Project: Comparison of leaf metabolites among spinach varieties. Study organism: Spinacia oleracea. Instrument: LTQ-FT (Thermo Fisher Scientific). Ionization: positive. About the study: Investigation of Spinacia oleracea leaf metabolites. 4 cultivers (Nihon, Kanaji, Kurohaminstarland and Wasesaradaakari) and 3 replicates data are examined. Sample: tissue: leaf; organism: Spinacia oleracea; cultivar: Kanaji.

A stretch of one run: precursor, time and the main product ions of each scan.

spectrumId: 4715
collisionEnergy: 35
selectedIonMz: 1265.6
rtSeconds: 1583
mz: [982.5, 1207.8]
h: [27, 100]

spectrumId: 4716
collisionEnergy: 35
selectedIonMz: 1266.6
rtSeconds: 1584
mz: [776.4, 891.5, 942.6, 945.5, 949.7, 1057.5, 1116.5, 1229.6]
h: [47, 23, 31, 29, 69, 22, 100, 46]

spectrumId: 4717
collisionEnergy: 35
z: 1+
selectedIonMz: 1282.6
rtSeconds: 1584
mz: [575.4, 1102.2]
h: [100, 33]

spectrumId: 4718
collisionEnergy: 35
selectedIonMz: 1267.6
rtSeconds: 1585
mz: [1149.6]
h: [100]

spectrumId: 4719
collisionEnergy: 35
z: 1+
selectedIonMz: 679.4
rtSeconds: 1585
mz: [227.3, 234.3, 247.5, 315.3, 372.9, 395.3, 411.4, 423.3, 439.3, 457.2, 464.0, 484.2, 484.8, 490.2, 503.0, 522.1, 524.1, 564.8, 593.1, 615.2, 629.4, 633.2, 635.2, 643.2, 647.2, 653.6, 661.3, 665.5]
h: [6, 7, 5, 6, 5, 4, 5, 13, 6, 18, 10, 6, 5, 4, 20, 23, 6, 4, 5, 11, 17, 65, 15, 22, 100, 16, 36, 5]

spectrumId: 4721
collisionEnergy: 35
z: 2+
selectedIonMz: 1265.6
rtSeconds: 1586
mz: [1237.4, 1423.7, 1469.8, 1560.3, 1589.6]
h: [9, 20, 19, 100, 17]

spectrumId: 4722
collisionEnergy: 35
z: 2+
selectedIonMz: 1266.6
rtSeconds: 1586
mz: [682.2, 857.4, 938.0, 1240.6, 1245.7, 1247.6, 1387.2, 1400.4, 1431.4, 1448.7, 1451.1, 1453.3, 1458.3, 1598.3, 1606.4, 1619.9, 1663.0, 1667.9, 1670.8, 1682.5, 1724.3, 1895.3, 1919.1, 1977.5, 1980.7]
h: [6, 3, 4, 21, 3, 33, 14, 24, 21, 28, 100, 45, 22, 13, 38, 22, 12, 40, 19, 16, 28, 16, 9, 7, 11]

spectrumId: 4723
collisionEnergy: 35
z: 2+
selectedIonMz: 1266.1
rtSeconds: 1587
mz: [634.5, 636.5, 1048.4, 1234.7, 1336.9, 1415.5, 1416.3, 1440.6, 1451.2, 1488.8, 1576.8, 1607.0, 1684.1, 1705.2, 1707.2, 1711.5, 1946.8, 1991.7]
h: [38, 6, 55, 74, 9, 7, 28, 15, 100, 20, 76, 17, 47, 23, 30, 17, 62, 23]

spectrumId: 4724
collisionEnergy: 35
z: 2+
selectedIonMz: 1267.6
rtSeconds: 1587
mz: [388.6, 719.3, 844.9, 1029.4, 1091.3, 1122.4, 1179.5, 1246.5, 1252.4, 1371.3, 1383.2, 1413.7, 1456.7, 1545.1, 1546.0, 1547.0, 1654.2, 1687.2, 1704.8]
h: [4, 28, 21, 48, 6, 41, 100, 74, 32, 48, 73, 73, 73, 48, 22, 24, 12, 55, 23]

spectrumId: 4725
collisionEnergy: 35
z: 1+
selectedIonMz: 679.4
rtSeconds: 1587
mz: [238.5, 299.3, 324.2, 395.2, 396.4, 401.1, 411.9, 439.1, 450.4, 457.2, 464.2, 476.2, 485.3, 503.1, 507.8, 508.4, 522.2, 544.4, 559.3, 564.6, 611.3, 629.5, 633.2, 643.1, 644.2, 647.1, 660.6, 661.3]
h: [3, 4, 3, 4, 3, 4, 5, 8, 4, 8, 12, 5, 4, 12, 6, 5, 16, 4, 6, 6, 3, 6, 9, 10, 2, 100, 3, 22]

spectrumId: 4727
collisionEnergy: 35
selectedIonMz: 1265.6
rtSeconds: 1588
mz: [548.3, 567.4, 1131.1, 1190.6]
h: [68, 91, 100, 81]

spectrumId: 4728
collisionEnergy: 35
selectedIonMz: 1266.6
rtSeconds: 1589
mz: [507.2, 613.2, 1000.2, 1202.7, 1223.8, 1238.0, 1245.5]
h: [8, 17, 21, 22, 32, 100, 71]

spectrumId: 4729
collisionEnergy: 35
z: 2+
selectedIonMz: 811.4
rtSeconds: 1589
mz: [308.3, 666.2, 667.0, 679.9, 680.5, 722.9, 728.1, 736.9, 738.0, 788.5, 793.6, 794.5, 802.0, 994.6, 995.4, 1065.4, 1066.4, 1164.4, 1165.5, 1166.5, 1221.6, 1222.5, 1223.5]
h: [2, 9, 3, 8, 36, 14, 6, 100, 4, 17, 8, 2, 2, 2, 3, 4, 7, 6, 15, 4, 3, 5, 3]

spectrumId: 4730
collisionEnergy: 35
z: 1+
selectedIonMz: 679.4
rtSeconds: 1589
mz: [203.4, 325.3, 337.1, 401.3, 406.4, 418.5, 457.2, 464.2, 467.4, 468.3, 483.8, 485.3, 490.3, 503.1, 508.3, 510.5, 521.0, 522.2, 524.1, 593.0, 603.2, 615.4, 619.3, 629.1, 635.3, 647.2, 661.3, 665.9]
h: [4, 3, 4, 8, 4, 3, 4, 6, 6, 3, 7, 4, 3, 7, 10, 4, 4, 28, 4, 3, 10, 3, 4, 16, 3, 100, 26, 3]

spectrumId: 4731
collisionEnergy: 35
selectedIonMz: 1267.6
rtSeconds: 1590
mz: [656.9, 781.2, 788.6, 1039.8, 1067.7, 1249.5]
h: [96, 56, 25, 100, 61, 36]

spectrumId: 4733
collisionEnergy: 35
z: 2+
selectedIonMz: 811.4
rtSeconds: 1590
mz: [308.2, 421.3, 456.1, 538.4, 539.6, 666.3, 667.4, 680.2, 680.9, 691.5, 723.0, 727.7, 728.6, 736.7, 737.6, 787.9, 788.5, 793.9, 802.0, 995.5, 1065.5, 1066.5, 1164.6, 1165.5, 1166.4, 1221.5, 1222.5, 1223.4]
h: [3, 2, 2, 2, 2, 23, 2, 66, 18, 2, 22, 7, 3, 100, 31, 2, 23, 13, 2, 4, 4, 8, 9, 21, 4, 2, 10, 4]

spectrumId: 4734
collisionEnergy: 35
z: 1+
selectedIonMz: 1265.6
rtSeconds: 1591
mz: [399.0, 814.5, 1035.3, 1179.1, 1209.2, 1219.0, 1221.2]
h: [5, 10, 24, 100, 43, 60, 11]

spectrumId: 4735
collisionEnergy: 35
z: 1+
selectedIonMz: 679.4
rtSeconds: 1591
mz: [290.0, 325.1, 357.2, 439.1, 457.1, 462.3, 464.4, 467.3, 481.9, 482.5, 492.0, 500.1, 502.8, 508.3, 514.1, 522.2, 525.7, 561.4, 590.5, 603.1, 615.2, 629.2, 633.0, 635.0, 643.1, 647.2, 661.1, 667.0]
h: [4, 6, 3, 5, 7, 3, 12, 3, 3, 5, 5, 6, 13, 4, 10, 24, 5, 4, 8, 5, 7, 19, 5, 8, 4, 100, 27, 6]

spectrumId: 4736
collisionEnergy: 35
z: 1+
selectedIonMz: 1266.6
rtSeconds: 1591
mz: [633.2, 751.6, 924.7, 1029.6, 1084.5, 1148.9, 1204.9, 1236.4, 1243.7]
h: [20, 9, 36, 13, 5, 21, 47, 100, 22]

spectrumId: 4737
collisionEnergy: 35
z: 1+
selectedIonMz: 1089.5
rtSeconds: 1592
mz: [353.5, 391.0, 396.4, 405.7, 422.2, 424.6, 433.6, 434.4, 470.3, 554.9, 564.4, 572.5, 573.4, 648.3, 674.1, 717.4, 718.5, 735.3, 737.3, 752.5, 753.3, 850.9, 881.3, 908.8, 909.5, 926.4, 927.4, 1013.3]
h: [6, 5, 21, 12, 8, 8, 8, 6, 5, 23, 16, 22, 11, 6, 15, 16, 5, 100, 8, 14, 20, 14, 8, 8, 19, 14, 48, 39]

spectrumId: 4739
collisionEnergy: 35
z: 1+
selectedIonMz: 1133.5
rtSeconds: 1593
mz: [651.2, 846.7, 988.0, 1028.6, 1089.7, 1115.8]
h: [13, 100, 56, 31, 14, 28]

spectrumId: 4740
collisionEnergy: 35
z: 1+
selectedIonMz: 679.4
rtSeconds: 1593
mz: [325.3, 337.4, 347.3, 377.3, 411.3, 423.0, 439.4, 445.0, 457.3, 464.2, 492.2, 503.0, 514.0, 522.1, 524.1, 531.3, 555.4, 590.6, 605.8, 615.1, 629.2, 633.1, 634.5, 643.1, 647.3, 657.8, 660.5, 661.2]
h: [5, 3, 4, 3, 4, 3, 4, 4, 12, 7, 4, 16, 3, 6, 5, 6, 3, 7, 3, 4, 9, 4, 5, 7, 100, 5, 3, 40]

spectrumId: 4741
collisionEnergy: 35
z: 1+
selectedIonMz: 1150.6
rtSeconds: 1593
mz: [767.4, 841.5, 843.6, 1034.1]
h: [13, 16, 100, 40]

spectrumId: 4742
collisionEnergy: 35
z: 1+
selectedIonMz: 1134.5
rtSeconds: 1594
mz: [702.4, 770.6, 825.4, 826.5, 859.0, 1003.8, 1020.6, 1029.6, 1030.2, 1102.7, 1115.2, 1116.7]
h: [81, 19, 52, 31, 16, 9, 20, 11, 34, 64, 100, 29]

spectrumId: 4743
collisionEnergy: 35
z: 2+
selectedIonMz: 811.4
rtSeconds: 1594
mz: [456.1, 666.2, 667.0, 680.2, 680.9, 722.3, 723.0, 727.7, 728.6, 736.8, 737.5, 779.9, 788.5, 793.6, 794.5, 994.4, 995.4, 1065.5, 1066.6, 1164.6, 1165.6, 1166.4, 1221.6, 1222.5, 1223.6, 1359.8]
h: [3, 16, 4, 54, 12, 2, 12, 6, 4, 100, 26, 2, 20, 11, 4, 2, 3, 5, 7, 10, 16, 6, 3, 8, 3, 2]

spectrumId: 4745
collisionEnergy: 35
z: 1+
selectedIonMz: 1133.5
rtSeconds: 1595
mz: [762.1, 836.4, 1014.5, 1028.7, 1053.8]
h: [100, 16, 43, 20, 54]

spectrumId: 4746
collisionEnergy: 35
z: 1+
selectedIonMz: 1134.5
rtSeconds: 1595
mz: [614.4, 810.1, 963.2, 976.2, 1080.5, 1098.8, 1099.6, 1112.4]
h: [38, 50, 21, 6, 27, 18, 100, 61]

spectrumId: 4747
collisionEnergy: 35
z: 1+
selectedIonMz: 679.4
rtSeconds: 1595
mz: [203.2, 324.9, 423.1, 439.0, 457.3, 464.3, 467.0, 483.9, 490.0, 498.9, 502.7, 517.3, 522.1, 526.0, 541.0, 579.1, 580.7, 603.2, 613.8, 624.9, 629.2, 633.3, 634.9, 643.1, 647.3, 656.1, 660.7, 661.3]
h: [5, 3, 9, 3, 12, 10, 7, 4, 12, 5, 9, 8, 25, 4, 4, 4, 7, 9, 5, 4, 6, 5, 4, 12, 100, 4, 10, 14]

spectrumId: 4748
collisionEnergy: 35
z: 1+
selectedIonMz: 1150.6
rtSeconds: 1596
mz: [900.5, 976.7, 987.4, 1066.1, 1103.3, 1103.9]
h: [20, 100, 25, 85, 66, 14]

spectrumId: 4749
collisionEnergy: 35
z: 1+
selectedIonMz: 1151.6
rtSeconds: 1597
mz: [426.8, 777.5, 864.1, 919.7, 941.6, 1001.6, 1065.6, 1107.3, 1134.9, 1136.4]
h: [28, 92, 52, 33, 14, 12, 52, 21, 56, 100]

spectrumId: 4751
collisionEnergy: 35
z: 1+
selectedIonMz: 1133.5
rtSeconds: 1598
mz: [382.3, 516.0, 571.6, 576.7, 597.2, 599.8, 685.3, 792.4, 950.4, 977.9, 1094.5, 1096.1, 1107.9, 1114.0, 1119.2, 1131.2]
h: [16, 12, 5, 36, 5, 21, 5, 19, 4, 21, 100, 7, 80, 56, 36, 4]

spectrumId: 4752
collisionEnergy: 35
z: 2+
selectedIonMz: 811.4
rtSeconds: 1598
mz: [308.2, 666.2, 666.9, 680.2, 680.9, 722.7, 723.5, 727.7, 728.4, 736.3, 736.9, 737.8, 788.3, 789.0, 794.0, 994.4, 995.4, 1065.6, 1066.5, 1164.6, 1165.6, 1166.6, 1221.6, 1222.5]
h: [3, 9, 5, 48, 12, 13, 3, 3, 2, 13, 100, 4, 12, 8, 6, 3, 4, 4, 8, 10, 16, 6, 4, 6]

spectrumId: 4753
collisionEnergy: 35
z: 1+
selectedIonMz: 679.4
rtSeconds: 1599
mz: [323.2, 337.4, 416.0, 438.5, 464.3, 476.5, 481.1, 489.8, 490.5, 494.3, 502.9, 508.0, 521.7, 522.4, 545.2, 591.4, 597.2, 611.1, 620.1, 629.4, 630.2, 647.1, 651.3, 657.5, 661.3, 662.2, 663.4, 664.5]
h: [8, 6, 6, 4, 33, 17, 7, 3, 11, 4, 14, 13, 7, 7, 6, 7, 12, 14, 6, 18, 7, 100, 11, 13, 6, 10, 4, 13]

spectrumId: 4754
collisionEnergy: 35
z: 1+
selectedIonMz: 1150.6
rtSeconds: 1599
mz: [624.5, 673.4, 701.4, 735.6, 772.2, 1050.1, 1074.3, 1127.0, 1131.2, 1132.0]
h: [24, 9, 4, 10, 9, 32, 8, 61, 100, 4]

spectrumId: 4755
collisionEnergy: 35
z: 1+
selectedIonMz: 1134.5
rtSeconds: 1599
mz: [588.1, 802.5, 818.8, 1029.6, 1116.1]
h: [32, 26, 83, 88, 100]

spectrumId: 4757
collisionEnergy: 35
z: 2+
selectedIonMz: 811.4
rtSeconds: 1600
mz: [666.2, 666.9, 671.7, 679.8, 680.4, 681.4, 722.8, 723.5, 727.9, 728.8, 736.8, 737.5, 788.4, 789.5, 793.2, 793.9, 802.1, 995.4, 1065.4, 1066.4, 1067.5, 1164.5, 1165.5, 1166.6, 1221.7, 1222.5, 1223.6, 1359.7]
h: [15, 5, 2, 17, 52, 5, 14, 5, 6, 4, 100, 32, 31, 2, 7, 11, 2, 5, 5, 7, 3, 9, 21, 5, 4, 10, 4, 3]

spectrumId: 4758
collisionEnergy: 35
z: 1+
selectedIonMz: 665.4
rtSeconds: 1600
mz: [231.2, 263.2, 345.0, 383.3, 385.0, 402.6, 407.5, 423.2, 441.4, 450.4, 453.2, 471.2, 488.7, 492.3, 500.0, 533.1, 543.8, 577.5, 585.1, 602.8, 628.5, 629.4, 630.9, 632.3, 633.2, 647.0, 648.2, 648.9]
h: [13, 14, 84, 11, 20, 47, 12, 14, 12, 11, 15, 86, 12, 17, 19, 19, 60, 49, 8, 31, 16, 100, 60, 22, 14, 67, 89, 62]

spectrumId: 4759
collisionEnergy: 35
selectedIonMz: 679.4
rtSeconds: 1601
mz: [268.0, 309.1, 405.3, 457.2, 464.4, 485.2, 490.2, 491.1, 497.8, 499.1, 503.0, 517.3, 522.1, 524.1, 532.0, 579.9, 588.7, 599.0, 603.3, 611.6, 614.5, 619.0, 632.4, 635.5, 642.8, 647.1, 661.1, 665.8]
h: [6, 5, 5, 9, 22, 5, 17, 10, 7, 8, 10, 8, 45, 7, 23, 14, 10, 7, 22, 5, 37, 12, 10, 11, 15, 100, 57, 12]

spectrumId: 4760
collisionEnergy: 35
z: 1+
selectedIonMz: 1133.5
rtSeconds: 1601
mz: [400.1, 469.2, 511.3, 549.3, 679.8, 755.9, 912.2, 996.7, 1013.7, 1020.4, 1028.7, 1038.5, 1079.2, 1096.6, 1115.3, 1117.1]
h: [2, 11, 10, 15, 15, 18, 14, 26, 78, 75, 11, 17, 14, 100, 28, 32]

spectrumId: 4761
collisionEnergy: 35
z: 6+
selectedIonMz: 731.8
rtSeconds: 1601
mz: [229.2, 558.6, 661.7, 688.8, 692.8, 693.5, 705.3, 709.7, 790.0, 793.7, 795.8, 799.3, 800.3, 806.1, 819.2, 822.7, 826.3, 828.4, 831.5, 832.2, 835.1, 838.7, 850.0, 904.2, 943.3, 950.4, 964.9, 999.2]
h: [7, 8, 8, 13, 14, 17, 7, 15, 7, 19, 20, 59, 7, 13, 7, 14, 73, 42, 48, 100, 10, 15, 11, 7, 10, 15, 10, 12]

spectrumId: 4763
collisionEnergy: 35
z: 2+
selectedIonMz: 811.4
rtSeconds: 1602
mz: [555.4, 666.2, 667.2, 680.2, 680.9, 714.5, 723.0, 727.6, 728.4, 736.7, 737.4, 738.1, 788.6, 793.2, 794.0, 995.6, 1065.4, 1066.4, 1067.4, 1164.7, 1165.5, 1166.5, 1221.6, 1222.6, 1223.6]
h: [2, 16, 2, 57, 15, 2, 19, 2, 3, 100, 29, 3, 26, 6, 10, 3, 5, 7, 3, 9, 18, 5, 4, 9, 4]

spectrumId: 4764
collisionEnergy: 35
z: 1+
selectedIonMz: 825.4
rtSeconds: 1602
mz: [251.4, 372.4, 549.0, 627.3, 630.6, 644.3, 645.2, 659.9, 662.2, 663.2, 681.0, 694.3, 695.1, 699.9, 727.2, 731.4, 734.0, 734.6, 749.0, 761.4, 772.7, 774.6, 775.5, 789.3, 793.3, 804.0, 806.4, 808.7]
h: [9, 18, 16, 58, 29, 15, 9, 32, 30, 100, 10, 19, 21, 16, 10, 42, 64, 47, 11, 11, 42, 16, 18, 12, 10, 28, 15, 80]

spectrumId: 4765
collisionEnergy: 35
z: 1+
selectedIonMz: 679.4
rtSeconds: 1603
mz: [201.1, 300.2, 387.4, 424.3, 441.6, 459.1, 464.1, 469.6, 473.0, 481.5, 482.3, 490.3, 516.5, 517.3, 522.3, 563.0, 566.9, 593.0, 605.5, 611.4, 619.4, 629.0, 635.2, 647.1, 657.5, 660.8, 664.1, 665.9]
h: [7, 5, 10, 5, 5, 8, 18, 7, 10, 7, 4, 15, 8, 5, 24, 10, 7, 7, 4, 5, 6, 13, 14, 100, 14, 21, 7, 6]

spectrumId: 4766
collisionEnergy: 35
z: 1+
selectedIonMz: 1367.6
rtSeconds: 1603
mz: [572.6, 662.5, 762.5, 777.4, 882.0, 931.5, 1023.7, 1028.7, 1099.7, 1171.5, 1304.5, 1348.1, 1350.6]
h: [13, 19, 49, 8, 19, 12, 100, 16, 18, 62, 23, 13, 15]

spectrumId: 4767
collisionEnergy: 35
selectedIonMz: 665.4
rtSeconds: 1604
mz: [199.3, 327.1, 330.4, 345.2, 346.4, 359.2, 393.6, 395.6, 398.3, 451.5, 453.3, 471.3, 487.1, 488.8, 534.7, 536.9, 551.5, 578.3, 596.0, 605.1, 621.2, 628.9, 633.5, 635.8, 646.4, 647.3, 653.0, 654.3]
h: [32, 15, 25, 48, 51, 13, 13, 47, 22, 24, 11, 21, 18, 34, 62, 94, 19, 16, 74, 55, 36, 100, 58, 13, 19, 51, 36, 38]

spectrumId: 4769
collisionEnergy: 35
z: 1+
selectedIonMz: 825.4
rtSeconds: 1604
mz: [441.3, 531.2, 553.3, 574.2, 592.9, 599.2, 629.3, 635.3, 663.2, 683.4, 685.8, 695.3, 703.8, 718.2, 726.0, 728.4, 731.2, 734.2, 736.3, 738.0, 751.4, 755.3, 777.1, 778.2, 780.6, 793.2, 807.0, 809.6]
h: [11, 6, 20, 4, 4, 4, 17, 5, 45, 10, 6, 5, 4, 4, 16, 6, 6, 100, 10, 7, 5, 4, 17, 6, 10, 5, 5, 18]

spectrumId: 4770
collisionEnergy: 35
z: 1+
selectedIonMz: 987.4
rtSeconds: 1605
mz: [422.6, 777.6, 943.8, 951.6, 970.2]
h: [14, 28, 18, 100, 29]

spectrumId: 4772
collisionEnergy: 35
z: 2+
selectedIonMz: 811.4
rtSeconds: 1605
mz: [308.2, 538.2, 666.2, 667.1, 671.7, 680.3, 681.0, 722.8, 723.5, 728.1, 736.8, 737.5, 788.5, 793.3, 793.9, 802.1, 995.5, 1065.5, 1066.5, 1067.4, 1164.5, 1165.5, 1166.5, 1221.6, 1222.6, 1223.7]
h: [3, 2, 13, 5, 2, 52, 16, 15, 2, 5, 100, 25, 27, 3, 9, 3, 3, 5, 8, 2, 7, 16, 6, 3, 7, 2]

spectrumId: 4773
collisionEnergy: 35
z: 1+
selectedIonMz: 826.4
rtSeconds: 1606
mz: [378.7, 454.9, 472.2, 483.2, 508.2, 578.4, 583.5, 627.5, 697.4, 704.7, 712.1, 722.1, 727.5, 731.6, 732.3, 738.6, 752.3, 758.3, 760.2, 772.0, 784.8, 786.2, 794.3, 796.6, 805.6, 808.4, 809.1, 809.8]
h: [17, 11, 15, 16, 17, 45, 12, 82, 15, 11, 19, 13, 12, 79, 82, 17, 100, 15, 16, 35, 28, 63, 50, 19, 28, 30, 30, 15]

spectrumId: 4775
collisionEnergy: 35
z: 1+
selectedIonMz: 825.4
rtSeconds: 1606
mz: [423.0, 441.3, 453.3, 470.4, 471.3, 497.7, 531.4, 549.7, 602.4, 614.2, 629.3, 644.9, 663.2, 705.1, 707.2, 713.4, 727.1, 731.1, 734.3, 770.1, 773.8, 779.7, 783.3, 789.7, 797.0, 802.5, 807.0, 807.9]
h: [16, 20, 39, 32, 28, 41, 28, 27, 16, 19, 100, 17, 51, 22, 17, 49, 23, 36, 47, 43, 25, 54, 18, 33, 26, 31, 56, 34]

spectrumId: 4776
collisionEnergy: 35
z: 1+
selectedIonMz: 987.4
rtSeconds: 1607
mz: [563.6, 581.2, 629.6, 791.2, 890.3, 969.9]
h: [41, 37, 37, 66, 100, 49]
